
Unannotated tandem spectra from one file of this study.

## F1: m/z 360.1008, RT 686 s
Product m/z = 85.0278 154.0065 274.0640 360.1008
INTENSITY = 24.2 41.0 100.0 25.3
